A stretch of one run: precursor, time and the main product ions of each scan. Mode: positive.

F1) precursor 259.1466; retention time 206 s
131.0520   87, 134.0956   247, 135.1162   82, 167.0809   93, 168.0894   999, 169.0914   105, 172.1113   104, 173.1149   87, 219.0970   132, 259.1448   860

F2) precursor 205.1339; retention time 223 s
119.0806   17, 145.0957   21, 147.0113   21, 158.0502   21, 171.0588   24, 173.0754   22, 178.1196   496, 179.1194   21, 196.1284   32, 205.1307   999

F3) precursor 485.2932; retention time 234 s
143.1142   330, 260.8398   335, 281.0844   416, 412.2773   563, 430.2888   710, 431.2898   360, 448.3008   482, 449.3003   330, 466.3162   999, 483.3221   396

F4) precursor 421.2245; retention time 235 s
143.0842   42, 149.0256   40, 158.0552   37, 213.1272   42, 261.1430   97, 279.1203   37, 307.1250   39, 362.1975   39, 419.2040   42, 421.2190   999

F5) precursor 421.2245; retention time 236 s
105.0745   58, 153.0373   54, 156.0938   60, 161.1483   54, 230.2578   54, 237.1112   42, 261.1499   38, 262.1458   56, 337.1951   55, 421.2223   999

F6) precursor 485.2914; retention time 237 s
228.1411   597, 337.2541   999, 338.2564   577, 412.2789   798, 413.2791   590, 430.2935   637, 466.3118   825, 470.2852   617, 483.3601   577, 485.2902   798

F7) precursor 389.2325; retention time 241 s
93.0469   86, 143.0810   88, 149.0238   999, 167.0338   246, 168.0936   90, 177.0859   84, 195.0938   202, 386.1815   87, 387.1783   214, 389.2310   129

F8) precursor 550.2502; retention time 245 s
195.0879   187, 212.1153   145, 219.0887   118, 220.0924   149, 295.1503   126, 313.1442   999, 314.1494   207, 504.2589   139, 548.2262   489, 550.2430   549

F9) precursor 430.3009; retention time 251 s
159.1148   112, 197.1318   79, 199.1460   98, 209.1325   134, 211.1533   99, 213.1598   107, 319.2398   171, 337.2526   259, 412.2838   999, 413.2876   206

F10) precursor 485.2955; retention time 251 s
319.2405   275, 337.2523   440, 412.2854   868, 413.2808   395, 430.2932   587, 431.3015   244, 448.3045   445, 466.3165   740, 470.2895   289, 485.2889   999

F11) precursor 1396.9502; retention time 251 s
412.2831   334, 430.2956   703, 431.2979   163, 448.3047   380, 449.3065   160, 466.3163   999, 467.3219   284, 931.6222   628, 932.6299   468, 933.6307   197

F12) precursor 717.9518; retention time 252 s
331.1868   400, 337.2510   490, 375.2162   175, 412.2866   690, 413.2926   347, 430.2925   310, 466.3160   575, 488.2961   276, 504.2623   999, 505.2630   324

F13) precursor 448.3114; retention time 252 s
135.1137   145, 171.1154   189, 199.1467   178, 209.1305   247, 213.1611   204, 337.2543   360, 412.2838   999, 413.2864   310, 430.2927   315, 431.2931   142

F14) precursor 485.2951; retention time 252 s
337.2527   301, 412.2823   999, 413.2720   378, 430.2951   261, 431.3041   249, 466.3162   488, 467.3161   311, 470.2902   313, 476.7920   233, 485.2923   603

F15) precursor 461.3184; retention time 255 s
119.0601   118, 134.0596   84, 195.0906   157, 212.1184   89, 220.0857   168, 230.1646   111, 270.1233   999, 271.1265   91, 313.1425   215, 371.1496   184

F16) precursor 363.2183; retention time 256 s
140.1096   58, 143.0904   53, 261.1353   57, 273.1813   53, 329.1649   58, 343.1985   54, 347.1855   52, 361.2029   85, 361.2355   134, 363.2146   999

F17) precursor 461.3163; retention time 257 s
119.0607   63, 134.0602   91, 195.0916   190, 212.1179   74, 220.0875   81, 230.1657   63, 270.1238   999, 271.1258   205, 313.1436   186, 371.1505   206

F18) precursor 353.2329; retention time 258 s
165.0394   97, 181.0900   94, 247.1583   92, 302.2241   131, 319.2359   109, 320.2235   94, 333.2038   102, 334.2073   117, 351.2115   320, 353.2304   999

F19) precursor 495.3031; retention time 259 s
105.0674   104, 174.1286   307, 214.1436   138, 228.1738   119, 232.1588   123, 264.1511   682, 265.1557   243, 266.1494   425, 388.2131   117, 495.3026   999

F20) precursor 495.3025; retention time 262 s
105.0696   162, 174.1269   272, 195.0701   118, 232.1588   175, 264.1513   799, 265.1573   333, 266.1497   418, 267.1475   101, 462.3177   113, 495.2977   999

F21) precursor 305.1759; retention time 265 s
113.0634   110, 131.0852   156, 145.1040   120, 173.0991   116, 204.0827   86, 212.1096   97, 243.1744   91, 303.1591   242, 303.2332   99, 305.1731   999

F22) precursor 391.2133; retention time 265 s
122.0340   90, 140.1081   164, 149.0234   999, 150.0269   142, 167.0353   174, 331.1876   219, 348.1545   89, 357.2341   121, 389.2269   382, 391.2120   616

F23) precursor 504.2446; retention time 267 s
119.0599   144, 132.0831   108, 174.0861   119, 195.0927   248, 212.1182   321, 292.1403   139, 310.1542   559, 311.1569   132, 411.1778   110, 504.2400   999

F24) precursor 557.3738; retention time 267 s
148.1118   937, 149.1174   204, 275.1765   135, 283.1981   414, 331.1898   161, 388.2580   999, 389.2652   281, 554.2987   112, 555.2925   118, 557.3768   172

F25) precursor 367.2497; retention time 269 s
121.1020   188, 165.1305   80, 205.2122   80, 221.1216   88, 251.1511   77, 331.1888   154, 332.1934   176, 341.1139   84, 365.2256   446, 367.2453   999

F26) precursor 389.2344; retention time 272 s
105.0687   170, 131.0838   72, 143.0860   76, 149.0234   777, 150.0258   74, 167.0325   106, 273.1787   69, 283.2022   73, 309.1360   70, 389.2298   999

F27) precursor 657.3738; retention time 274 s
331.1893   999, 332.1934   212, 333.2037   583, 335.1815   822, 345.1711   209, 347.1816   559, 347.2190   354, 348.1853   185, 349.1951   474, 657.3685   170

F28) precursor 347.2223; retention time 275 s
93.0854   62, 119.0881   64, 169.1031   58, 217.1240   79, 280.0920   66, 291.1935   72, 330.2034   70, 345.1689   83, 345.2015   92, 347.2182   999

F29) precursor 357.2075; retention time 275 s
91.0569   70, 187.1145   105, 231.0463   63, 275.2026   70, 278.2213   66, 311.1820   59, 338.2735   66, 340.2296   67, 355.1873   219, 357.2041   999

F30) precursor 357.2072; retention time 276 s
140.1094   120, 165.0906   73, 175.1140   77, 177.0926   105, 206.7853   75, 244.1784   73, 269.0170   83, 341.2046   102, 355.1898   223, 357.2046   999

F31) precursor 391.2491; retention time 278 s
91.0588   60, 149.0230   925, 150.0271   92, 167.0320   112, 175.1174   81, 205.0786   65, 280.1819   84, 389.1786   76, 389.2317   82, 391.2451   999

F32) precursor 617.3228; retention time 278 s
114.1272   180, 273.1851   137, 307.1857   156, 309.2011   336, 331.1880   999, 332.1938   168, 333.2052   248, 334.2120   140, 401.1311   134, 617.3182   255

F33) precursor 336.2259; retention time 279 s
159.1158   172, 169.1006   126, 175.1121   176, 183.0829   142, 183.1229   132, 301.2097   157, 305.0971   147, 317.2085   174, 333.2052   293, 334.2066   999

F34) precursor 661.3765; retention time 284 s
255.0981   184, 331.1868   999, 332.1886   261, 349.1976   385, 350.2029   297, 351.2097   338, 353.1690   603, 355.1873   278, 357.2039   830, 659.3817   247

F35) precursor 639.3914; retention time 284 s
331.1886   999, 332.1921   194, 333.2010   106, 334.2063   22, 335.2196   21

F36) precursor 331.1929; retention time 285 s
119.0835   16, 129.0721   13, 131.0855   16, 157.1031   14, 221.0448   14, 269.1100   15, 295.2350   13, 313.1716   17, 329.1687   18, 331.1891   999

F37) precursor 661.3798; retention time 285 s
331.1892   999, 333.2007   259, 349.1992   415, 350.1963   207, 351.2065   168, 353.1707   569, 354.1734   162, 355.1877   189, 357.2053   834, 659.3770   285

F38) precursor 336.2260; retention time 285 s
119.0842   255, 131.0836   195, 173.1326   266, 183.1178   203, 219.1363   215, 299.1978   321, 301.2173   346, 333.2063   272, 334.2077   999, 336.2242   558

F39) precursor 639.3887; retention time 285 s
331.1888   999, 332.1912   226, 333.2035   200, 334.2091   38, 335.2180   45

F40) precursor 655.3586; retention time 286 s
249.0806   528, 265.0737   286, 267.0931   508, 283.0840   281, 331.1865   484, 333.2007   195, 347.1599   269, 349.1987   718, 365.1601   319, 655.3516   999

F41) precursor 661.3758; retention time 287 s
255.0902   175, 331.1873   780, 332.1885   220, 349.1995   430, 350.2029   325, 353.1696   999, 354.1754   189, 355.1855   392, 357.2030   606, 659.3827   525

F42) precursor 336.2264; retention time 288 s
91.0535   173, 105.0682   237, 107.0850   169, 131.0835   325, 147.1156   281, 149.0933   203, 169.1026   195, 174.1343   179, 303.2308   285, 334.2061   999

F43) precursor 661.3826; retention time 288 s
267.0925   279, 331.1881   642, 333.2035   479, 334.2055   233, 335.2202   224, 349.1970   999, 350.2020   335, 353.1689   223, 357.2020   455, 659.3812   281

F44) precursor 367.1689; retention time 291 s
149.0983   110, 182.1199   141, 219.0998   279, 220.1025   109, 331.1902   982, 332.1955   279, 333.2004   272, 365.1974   140, 365.2643   125, 367.1652   999

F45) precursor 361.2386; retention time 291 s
105.0694   77, 135.0794   64, 155.0859   60, 172.1274   64, 273.1841   64, 275.2405   76, 285.1473   58, 344.2216   74, 359.2195   728, 361.2364   999

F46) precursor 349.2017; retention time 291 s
121.1044   136, 142.1217   83, 147.1226   78, 217.1710   73, 234.0549   72, 317.7701   73, 331.2611   104, 347.1751   108, 347.2704   90, 349.2010   999

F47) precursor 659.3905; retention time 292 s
267.0922   286, 285.1000   238, 333.2023   574, 335.2157   243, 347.2250   204, 349.1968   999, 350.2000   330, 357.2033   158, 657.3616   210, 659.3819   349

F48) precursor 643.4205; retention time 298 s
333.2046   999, 334.2073   229, 335.2168   111, 336.2223   21

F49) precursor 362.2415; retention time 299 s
131.0862   213, 161.1031   242, 191.1460   181, 206.1680   188, 317.1430   197, 343.2263   245, 359.2200   299, 360.1863   283, 360.2222   563, 362.2402   999

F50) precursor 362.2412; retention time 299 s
91.0532   242, 105.0679   411, 119.0895   242, 189.0976   234, 205.0531   330, 227.0823   231, 285.1038   288, 359.2165   507, 360.2235   791, 362.2387   999

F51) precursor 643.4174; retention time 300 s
331.1902   37, 333.2037   999, 334.2070   248, 335.2173   278, 336.2199   49, 337.2336   36, 349.1906   70, 367.1803   38, 377.2050   40, 641.3824   35

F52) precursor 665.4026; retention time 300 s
333.2038   922, 334.2057   143, 335.2172   290, 349.1932   113, 355.1857   98, 357.2042   999, 358.2044   191, 359.2197   291, 396.1945   114, 662.3942   89

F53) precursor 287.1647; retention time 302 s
109.0638   47, 135.0847   62, 137.1026   58, 159.1302   71, 161.1249   46, 179.1427   51, 212.0550   61, 227.2040   49, 285.2802   79, 287.1620   999

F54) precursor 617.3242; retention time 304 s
187.1510   186, 267.1707   379, 316.1136   219, 349.1971   214, 357.2039   316, 455.1796   162, 523.2390   262, 524.2413   174, 599.3022   235, 617.3159   999

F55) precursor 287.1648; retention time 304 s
45.0639   65, 131.0828   63, 135.0809   70, 182.1143   53, 257.2505   54, 271.1693   56, 285.1976   83, 287.1624   999

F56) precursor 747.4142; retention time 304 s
333.2054   31, 334.2025   38, 357.2053   104, 358.2069   42, 359.0448   32, 359.2197   43, 435.2403   28, 437.1946   999, 438.1959   238, 439.2012   52

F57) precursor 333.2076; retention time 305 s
105.0689   575, 109.0632   546, 128.0621   558, 129.0698   604, 133.1038   482, 145.0982   732, 215.1423   482, 277.2174   493, 315.1882   650, 331.1857   999

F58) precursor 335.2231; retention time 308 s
119.0854   41, 129.0689   36, 144.0939   51, 158.1005   41, 183.1179   73, 199.1215   44, 217.1199   36, 273.2115   39, 333.2044   265, 335.2197   999

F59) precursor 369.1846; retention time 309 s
109.0986   107, 182.0779   93, 219.1011   83, 331.1548   77, 331.1892   88, 332.1527   81, 333.2028   999, 334.2044   108, 335.2175   78, 369.1809   991

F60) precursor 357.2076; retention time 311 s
107.0875   28, 159.1208   27, 166.1349   17, 207.0730   17, 240.0720   19, 305.2085   21, 336.1957   19, 339.2145   26, 355.1917   36, 357.2045   999

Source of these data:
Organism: Cyanobacteria
Acquired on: maXis
Preparation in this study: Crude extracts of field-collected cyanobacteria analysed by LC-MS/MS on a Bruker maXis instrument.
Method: maXis LC-MS/MS
Material: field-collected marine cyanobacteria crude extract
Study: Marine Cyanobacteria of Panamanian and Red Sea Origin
